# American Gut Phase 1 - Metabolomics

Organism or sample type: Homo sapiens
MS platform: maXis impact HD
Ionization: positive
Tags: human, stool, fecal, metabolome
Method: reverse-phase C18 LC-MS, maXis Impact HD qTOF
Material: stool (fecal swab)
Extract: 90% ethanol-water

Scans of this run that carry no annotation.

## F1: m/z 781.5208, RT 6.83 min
Large [> 40 %] at m/z 779.5143.
Medium [10–40 %] at m/z 781.5202.

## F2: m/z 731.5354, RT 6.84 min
Large [> 40 %] at m/z 255.2312.
Medium [10–40 %] at m/z 731.5355 713.5052 256.2340.
Small [≤ 10 %] at m/z 714.5107 133.0847 89.0589.

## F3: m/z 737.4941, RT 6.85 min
Large [> 40 %] at m/z 735.4869.
Medium [10–40 %] at m/z 737.4922.

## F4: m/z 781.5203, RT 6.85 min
Large [> 40 %] at m/z 779.5135.
Medium [10–40 %] at m/z 781.5200.

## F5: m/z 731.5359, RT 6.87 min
Large [> 40 %] at m/z 255.2310.
Medium [10–40 %] at m/z 731.5342 256.2339.
Small [≤ 10 %] at m/z 713.5056 133.0845 89.0588.

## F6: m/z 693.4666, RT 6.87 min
Large [> 40 %] at m/z 691.4612.
Medium [10–40 %] at m/z 693.4672.

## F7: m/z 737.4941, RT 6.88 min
Large [> 40 %] at m/z 735.4872.
Medium [10–40 %] at m/z 737.4944.

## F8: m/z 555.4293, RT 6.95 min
Large [> 40 %] at m/z 255.2310.
Medium [10–40 %] at m/z 537.3990 256.2347.
Small [≤ 10 %] at m/z 555.4278 538.4013.

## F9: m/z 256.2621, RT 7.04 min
Large [> 40 %] at m/z 256.2608.
Small [≤ 10 %] at m/z 239.1459 237.1863 186.1817 179.1746 178.9962 156.1365 133.0967 97.1037 95.0815 89.0582 88.0749 86.0593.

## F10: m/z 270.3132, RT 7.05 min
Large [> 40 %] at m/z 270.3140.
Small [≤ 10 %] at m/z 268.2719 210.1918 193.0662.

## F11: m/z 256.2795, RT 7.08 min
Large [> 40 %] at m/z 240.0998 239.1461 237.1551 208.9556 189.0008 165.0170 163.1464 130.1223 85.1017.

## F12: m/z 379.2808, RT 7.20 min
Large [> 40 %] at m/z 379.2776.
Small [≤ 10 %] at m/z 377.1955 333.1674 281.2416 253.2738 227.2034 111.1122 89.0593.

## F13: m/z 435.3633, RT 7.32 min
Large [> 40 %] at m/z 377.2651 98.9830.
Medium [10–40 %] at m/z 377.2318 317.2467 293.2075 196.1179 137.0812 97.0999 83.0098.
Small [≤ 10 %] at m/z 433.2895 401.1107 381.1603 376.2811 368.8800 344.1408 332.1447 269.2419 267.1617 253.1432 237.2458 139.1458.

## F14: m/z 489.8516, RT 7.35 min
Large [> 40 %] at m/z 283.2638.
Medium [10–40 %] at m/z 488.2932 487.3036 284.2654 171.1374 89.0616.
Small [≤ 10 %] at m/z 488.3498 487.3824 471.2396 443.1736 412.3687 399.2511 397.1954 373.2107 362.2229 357.2565 349.1209 319.8486 255.2270 254.1505 239.2329 239.1782 237.2051 232.9869 219.0852 213.1245 203.1898 200.1141 191.0947 188.1041 177.1145 165.0647 137.1306 133.0853 95.0856 83.0876.

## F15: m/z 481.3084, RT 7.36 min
Large [> 40 %] at m/z 481.3052 283.2625.
Medium [10–40 %] at m/z 284.2666 133.0846 89.0587.
Small [≤ 10 %] at m/z 479.3331 351.1963 265.1630 239.2345 177.1115 134.0888 123.1160.

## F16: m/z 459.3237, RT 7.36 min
Large [> 40 %] at m/z 283.2615.
Medium [10–40 %] at m/z 457.3547 284.2635 239.2353 177.1090 133.0833 89.0604.
Small [≤ 10 %] at m/z 456.7835 310.3186 289.1689 221.1338 165.1698 131.0731 85.0987 81.0691.

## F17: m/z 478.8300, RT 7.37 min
Large [> 40 %] at m/z 283.2613.
Medium [10–40 %] at m/z 284.2632.
Small [≤ 10 %] at m/z 470.8098 470.3255 329.2293 239.2452 221.1321 210.1168 177.1081 166.0879 133.0852 109.1003 97.0988 95.0853 89.0574 87.0435.

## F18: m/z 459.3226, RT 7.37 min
Large [> 40 %] at m/z 283.2617.
Medium [10–40 %] at m/z 457.3473 284.2656 89.0589.
Small [≤ 10 %] at m/z 457.3055 446.0481 284.2356 199.1261 178.1157 177.1088 133.0852 95.0825.

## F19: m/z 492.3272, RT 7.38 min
Large [> 40 %] at m/z 283.2621.
Medium [10–40 %] at m/z 284.2645 89.0608.
Small [≤ 10 %] at m/z 489.8149 489.2955 488.7985 438.2516 429.2606 424.2296 419.2297 401.3497 376.2974 371.3249 340.2080 333.1849 285.2704 284.2334 283.1717 256.2361 253.1072 232.1294 219.2186 219.1231 214.1767 194.1359 188.0978 177.1123 171.1322 137.1306 135.1164 133.0845 131.0694 111.1146 87.0453.

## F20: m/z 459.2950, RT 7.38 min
Large [> 40 %] at m/z 459.2939 283.2642.
Medium [10–40 %] at m/z 457.3502 284.2636 239.2340 177.1137 133.0853 89.0579.
Small [≤ 10 %] at m/z 415.2579 333.9878 307.2578 240.2385 239.8842 221.1410 218.0957 211.0967 207.1325 193.1964 123.1168 97.1025 80.0549.

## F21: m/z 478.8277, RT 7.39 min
Large [> 40 %] at m/z 283.2621.
Medium [10–40 %] at m/z 284.2694 255.2281 239.2362 177.1112 133.0822 89.0576.
Small [≤ 10 %] at m/z 478.8260 470.3141 440.9250 425.2887 405.1664 377.2230 363.1712 337.2274 332.0438 318.2267 307.2204 283.1591 270.2065 256.2352 218.0963 208.1327 175.1020 127.1409 111.0737 98.9818 80.0535.

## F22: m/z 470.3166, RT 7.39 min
Large [> 40 %] at m/z 283.2627.
Medium [10–40 %] at m/z 239.2352.
Small [≤ 10 %] at m/z 467.5434 466.7847 453.3097 438.2357 419.2227 414.3072 413.2385 376.8117 354.2270 351.2114 347.2212 341.8953 327.2071 293.2424 289.1629 284.2686 283.2226 283.1795 276.8669 244.1473 240.2437 213.1475 210.1115 177.1634 177.1080 166.0843 164.1503 163.1125 133.0839 109.1038 95.0808 83.0856 81.0705 80.0550.

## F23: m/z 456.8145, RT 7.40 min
Large [> 40 %] at m/z 283.2628.
Medium [10–40 %] at m/z 133.0836.
Small [≤ 10 %] at m/z 455.3023 455.2585 454.4891 415.2329 399.2338 373.2173 315.1665 290.2123 286.2686 285.2705 285.1123 284.2623 284.2106 253.1042 239.1399 221.1446 219.9019 218.0970 217.1951 196.0817 99.1135 97.1014 95.0480 89.0585 87.0412.

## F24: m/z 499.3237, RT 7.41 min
Large [> 40 %] at m/z 499.3233.
Medium [10–40 %] at m/z 283.2641.
Small [≤ 10 %] at m/z 497.3893 497.3437 496.3047 492.3288 491.3252 483.3613 443.3360 427.2148 373.2222 364.1689 321.2634 306.2053 284.2697 261.2583 239.2369 236.1507 232.1261 221.1290 200.9490 188.1012 177.1075 165.1645 163.1516 147.1173 146.9178 145.1059 143.0895 133.0842 113.0623 95.0885.

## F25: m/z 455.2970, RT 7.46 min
Large [> 40 %] at m/z 455.3006.
Medium [10–40 %] at m/z 453.3214 283.2654 223.1280 98.9836 93.0712.
Small [≤ 10 %] at m/z 443.9884 397.1810 395.2935 287.2695 280.1583 257.2249 235.2102 212.2042 151.1491 137.1368 120.0816 99.0854.

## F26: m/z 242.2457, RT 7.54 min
Large [> 40 %] at m/z 242.2467.
Medium [10–40 %] at m/z 187.8766 168.1702 165.0909 98.0972 85.1024.
Small [≤ 10 %] at m/z 175.1036.

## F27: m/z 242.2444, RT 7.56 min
Large [> 40 %] at m/z 227.8657 226.1802 224.1699 218.8682 201.1832 186.0989 98.0940.

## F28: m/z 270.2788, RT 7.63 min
Large [> 40 %] at m/z 270.2778.
Medium [10–40 %] at m/z 270.3149.
Small [≤ 10 %] at m/z 269.1898.

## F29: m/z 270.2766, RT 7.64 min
Large [> 40 %] at m/z 270.2787.
Small [≤ 10 %] at m/z 228.1455 217.1546 149.0880 110.1097 85.0997.

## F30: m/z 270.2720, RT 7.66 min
Large [> 40 %] at m/z 252.2396 99.1180 99.1043 85.1013.

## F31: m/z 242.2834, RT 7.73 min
Large [> 40 %] at m/z 242.2832.
Medium [10–40 %] at m/z 85.1004.

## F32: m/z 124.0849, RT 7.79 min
Large [> 40 %] at m/z 124.0864.
Small [≤ 10 %] at m/z 124.0652 124.0352 123.0935 123.0762.

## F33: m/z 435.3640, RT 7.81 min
Large [> 40 %] at m/z 98.9830.
Medium [10–40 %] at m/z 169.1915 86.1014.
Small [≤ 10 %] at m/z 435.3676 433.3571 433.2895 415.3638 299.1906 284.2706 277.1206 267.1702 228.9920 177.1681 177.1232 149.0208.

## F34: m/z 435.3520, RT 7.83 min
Large [> 40 %] at m/z 98.9828.
Medium [10–40 %] at m/z 433.2834.
Small [≤ 10 %] at m/z 433.7506 416.2598 415.3618 414.3460 410.2473 392.3333 377.2612 334.9003 317.2847 310.2821 309.8612 283.2684 267.1741 221.1407 199.1467 150.0683 148.1057 109.1030 99.1168 95.0831 83.0825.

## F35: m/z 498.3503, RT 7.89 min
Large [> 40 %] at m/z 312.3008 311.2929.
Medium [10–40 %] at m/z 498.3476 495.8214 495.3187 177.1128 133.0875 89.0588.
Small [≤ 10 %] at m/z 496.3995 496.3145 495.4460 495.2897 494.8201 481.5389 478.3391 473.2609 443.3300 360.3422 354.2195 268.2147 267.2754 265.2478 265.1743 263.1382 259.9095 250.0943 242.2747 221.1404 168.1048 153.0317 134.0466 131.0716 103.0690 101.0949 99.1182 97.0990.

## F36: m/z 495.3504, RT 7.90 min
Large [> 40 %] at m/z 311.2944 133.0843.
Medium [10–40 %] at m/z 312.2963 177.1117 89.0584.
Small [≤ 10 %] at m/z 493.3493 477.3780 313.3039 309.1802 265.1585 243.1538 235.0575 227.1930 221.1314 219.1250 200.1673 199.1667 199.1251 175.0993 171.1315 155.1000 137.1267 134.0879 102.0678 98.9826 95.0844 90.0624 87.0429.

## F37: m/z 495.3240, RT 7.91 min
Large [> 40 %] at m/z 495.3216 311.2933.
Medium [10–40 %] at m/z 312.2986 133.0855.
Small [≤ 10 %] at m/z 267.2671 177.1096 123.1124 98.9835 89.0578 87.0464.

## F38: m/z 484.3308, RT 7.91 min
Large [> 40 %] at m/z 311.2935.
Medium [10–40 %] at m/z 312.2920 210.1165 177.1101.
Small [≤ 10 %] at m/z 482.4029 482.3298 482.2614 481.3512 481.2644 463.3313 437.2256 422.2903 339.2670 333.1860 314.1320 309.2239 283.1750 265.1581 254.1342 225.1618 186.1291 144.0804 133.0848 117.0924 95.0880 89.0604 81.0690.

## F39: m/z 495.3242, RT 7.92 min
Large [> 40 %] at m/z 495.3225 311.2937.
Medium [10–40 %] at m/z 133.0852 89.0588.
Small [≤ 10 %] at m/z 312.2993 227.2014 221.1332 177.1106 134.0889 124.0828.

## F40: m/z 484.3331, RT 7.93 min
Large [> 40 %] at m/z 311.2965.
Medium [10–40 %] at m/z 312.2909 267.2660 171.1365 90.0599.
Small [≤ 10 %] at m/z 482.4007 481.2676 467.3527 464.4101 455.2973 442.2737 435.3794 405.1857 377.2103 341.2881 340.1735 254.1346 250.2627 241.1813 228.2265 210.1172 199.0991 170.1634 144.0767 137.1373 109.1004 95.0857 89.0587 81.0674.
